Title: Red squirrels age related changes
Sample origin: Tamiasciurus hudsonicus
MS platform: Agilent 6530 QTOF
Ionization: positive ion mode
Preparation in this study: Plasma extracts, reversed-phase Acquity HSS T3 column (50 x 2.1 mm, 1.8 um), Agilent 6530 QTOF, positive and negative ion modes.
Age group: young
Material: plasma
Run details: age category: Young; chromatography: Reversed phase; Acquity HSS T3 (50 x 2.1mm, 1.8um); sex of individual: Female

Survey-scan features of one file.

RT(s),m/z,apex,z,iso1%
889,245.080,4.0e3,1,22
889,115.112,2.2e3,-,-
889,191.165,4.2e3,-,-
889,223.097,1.7e3,-,-
890,59.050,2.7e3,-,-
890,144.022,2.1e3,-,-
890,127.983,1.7e3,-,-
891,131.934,1.9e3,-,-
891,238.179,1.8e3,-,-
891,214.128,5.1e3,-,-
892,143.032,2.4e3,-,-
894,186.984,2.2e3,-,-
896,186.986,2.9e3,-,-
896,142.966,5.7e3,-,-
899,140.993,2.3e3,-,-
900,129.980,2.1e3,-,-
904,235.131,2.1e3,-,-
905,217.143,1.9e3,-,-
906,199.134,8.8e3,-,-
906,158.006,3.9e3,-,-
906,234.166,1.7e3,-,-
908,233.151,8.2e3,-,-
908,143.033,2.4e3,-,-
908,303.231,1.6e3,-,-
909,515.285,4.3e3,1,31
909,537.266,3.5e3,1,30
909,321.242,3.3e3,1,26
909,193.157,2.0e3,-,-
909,170.986,1.8e3,-,-
909,225.146,1.7e3,-,-
909,223.100,3.6e3,-,-
910,143.961,6.1e3,-,-
910,177.055,5.7e3,-,-
913,135.114,1.8e3,-,-
913,135.057,7.2e3,-,-
913,248.185,5.5e3,-,-
913,331.085,3.6e3,1,23
913,250.134,2.5e3,-,-
913,347.187,2.5e3,1,27
913,275.125,2.0e3,1,21
